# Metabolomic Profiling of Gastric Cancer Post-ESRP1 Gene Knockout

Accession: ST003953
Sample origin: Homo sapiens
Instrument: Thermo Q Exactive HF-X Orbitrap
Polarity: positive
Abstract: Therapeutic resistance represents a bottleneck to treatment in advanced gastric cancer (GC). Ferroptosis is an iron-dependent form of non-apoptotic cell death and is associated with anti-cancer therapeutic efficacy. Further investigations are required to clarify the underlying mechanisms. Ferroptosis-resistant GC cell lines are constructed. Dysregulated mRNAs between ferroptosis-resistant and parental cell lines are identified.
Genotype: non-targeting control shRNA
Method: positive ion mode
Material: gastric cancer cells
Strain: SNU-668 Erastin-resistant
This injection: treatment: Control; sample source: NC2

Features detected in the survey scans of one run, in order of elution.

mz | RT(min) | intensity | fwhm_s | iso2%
320.1546 | 6.70 | 1.1e6 | 15 | -
128.1434 | 6.70 | 6.9e6 | 78 | -
84.0775 | 6.70 | 1.8e6 | 3 | -
104.1347 | 6.70 | 9.8e5 | 44 | -
222.5740 | 6.70 | 9.7e5 | 7 | -
227.2059 | 6.71 | 3.1e6 | 48 | -
206.1385 | 6.71 | 1.0e6 | 10 | -
302.2447 | 6.71 | 9.9e5 | 8 | -
167.1065 | 6.71 | 9.5e5 | 3 | -
89.0713 | 6.71 | 8.2e5 | 6 | -
136.0215 | 6.72 | 1.7e6 | 20 | -
482.3594 | 6.72 | 1.1e6 | 4 | -
96.9221 | 6.73 | 1.3e7 | 7 | -
138.9064 | 6.73 | 8.9e5 | 11 | -
112.8959 | 6.74 | 1.3e7 | 7 | -
102.1325 | 6.74 | 3.0e6 | 2 | -
88.1278 | 6.74 | 9.7e5 | 12 | -
481.2605 | 6.74 | 8.7e5 | 3 | -
282.1962 | 6.74 | 1.8e6 | 3 | -
282.3023 | 6.74 | 1.7e6 | 3 | -
285.2890 | 6.74 | 1.0e6 | 3 | -
181.1585 | 6.74 | 9.0e5 | 2 | -
281.8422 | 6.74 | 8.1e5 | 4 | -
388.2531 | 6.74 | 8.0e5 | 4 | -
441.2976 | 6.75 | 1.6e6 | 7 | -
84.0676 | 6.75 | 1.4e6 | 3 | -
401.3405 | 6.76 | 6.1e6 | 3 | -
154.0416 | 6.77 | 5.9e6 | 16 | -
182.9850 | 6.77 | 2.0e6 | 15 | -
419.3136 | 6.77 | 1.3e6 | 10 | -
166.0861 | 6.77 | 1.3e6 | 17 | -
465.3698 | 6.77 | 1.2e6 | 2 | -
373.7455 | 6.77 | 1.1e6 | 8 | -
365.1565 | 6.77 | 1.0e6 | 10 | -
102.1200 | 6.77 | 1.0e6 | 12 | -
156.0387 | 6.77 | 2.0e6 | 9 | -
562.3257 | 6.77 | 1.7e6 | 5 | -
201.0505 | 6.77 | 1.6e6 | 8 | -
188.0704 | 6.77 | 1.5e6 | 12 | -
205.0970 | 6.77 | 1.0e6 | 10 | -
172.8513 | 6.77 | 9.0e5 | 5 | -
524.3702 | 6.78 | 3.4e6 | 5 | -
546.3516 | 6.78 | 2.8e6 | 5 | -
456.3236 | 6.78 | 9.5e5 | 10 | -
389.7191 | 6.78 | 9.1e5 | 5 | -
447.6779 | 6.78 | 8.4e5 | 3 | -
368.2479 | 6.78 | 8.3e5 | 7 | -
202.0440 | 6.79 | 4.6e6 | 14 | -
691.3963 | 6.79 | 3.9e6 | 3 | -
670.4661 | 6.79 | 2.2e6 | 2 | -
653.4397 | 6.79 | 2.2e6 | 2 | -
675.4216 | 6.79 | 1.9e6 | 2 | -
130.0651 | 6.79 | 9.6e5 | 3 | -
371.7485 | 6.79 | 8.3e5 | 8 | -
200.0470 | 6.80 | 1.5e7 | 14 | -
170.0661 | 6.80 | 2.2e6 | 23 | -
744.5522 | 6.80 | 1.8e6 | 7 | -
754.5251 | 6.80 | 1.3e6 | 2 | -
151.0725 | 6.80 | 1.3e6 | 12 | -
421.3280 | 6.80 | 1.2e6 | 4 | -
651.4271 | 6.80 | 1.0e6 | 9 | -
299.8132 | 6.81 | 1.6e6 | 12 | -
172.9562 | 6.81 | 1.5e6 | 17 | -
212.8388 | 6.81 | 1.4e6 | 16 | -
141.1133 | 6.81 | 1.1e6 | 10 | -
161.0959 | 6.81 | 1.1e6 | 8 | -
330.7524 | 6.81 | 9.2e5 | 11 | -
94.0655 | 6.81 | 9.1e5 | 11 | -
94.0454 | 6.81 | 3.1e6 | 20 | -
266.8765 | 6.81 | 1.5e6 | 11 | -
830.5655 | 6.81 | 1.4e6 | 6 | -
222.8675 | 6.81 | 1.2e6 | 8 | -
766.5336 | 6.81 | 1.1e6 | 5 | -
224.8920 | 6.81 | 9.4e5 | 11 | -
88.0761 | 6.82 | 6.8e6 | 105 | -
241.2214 | 6.82 | 5.2e6 | 46 | -
282.3661 | 6.82 | 2.1e6 | 9 | -
268.2630 | 6.82 | 1.4e6 | 5 | -
331.7610 | 6.82 | 1.2e6 | 8 | -
370.2634 | 6.82 | 1.2e6 | 8 | -
296.2945 | 6.82 | 1.0e6 | 2 | -
80.9484 | 6.83 | 1.2e7 | 3 | -
225.2088 | 6.83 | 9.1e6 | 47 | -
321.3145 | 6.83 | 8.0e6 | 3 | -
619.6123 | 6.83 | 4.1e6 | 3 | -
102.1468 | 6.83 | 2.8e6 | 11 | -
303.3038 | 6.83 | 2.0e6 | 4 | -
360.3228 | 6.83 | 1.3e6 | 3 | -
477.3910 | 6.83 | 1.1e6 | 11 | -
114.0663 | 6.83 | 1.0e6 | 9 | -
718.5362 | 6.83 | 9.6e5 | 6 | -
282.2717 | 6.84 | 7.7e6 | 4 | -
808.5822 | 6.84 | 2.6e6 | 14 | -
675.6749 | 6.84 | 2.0e6 | 2 | -
165.9253 | 6.84 | 1.5e6 | 12 | -
488.3628 | 6.84 | 1.0e6 | 10 | -
925.6534 | 6.85 | 1.9e6 | 2 | -
832.2391 | 6.85 | 1.2e6 | 11 | -
593.5957 | 6.85 | 1.1e6 | 2 | -
329.7638 | 6.85 | 1.1e6 | 9 | -
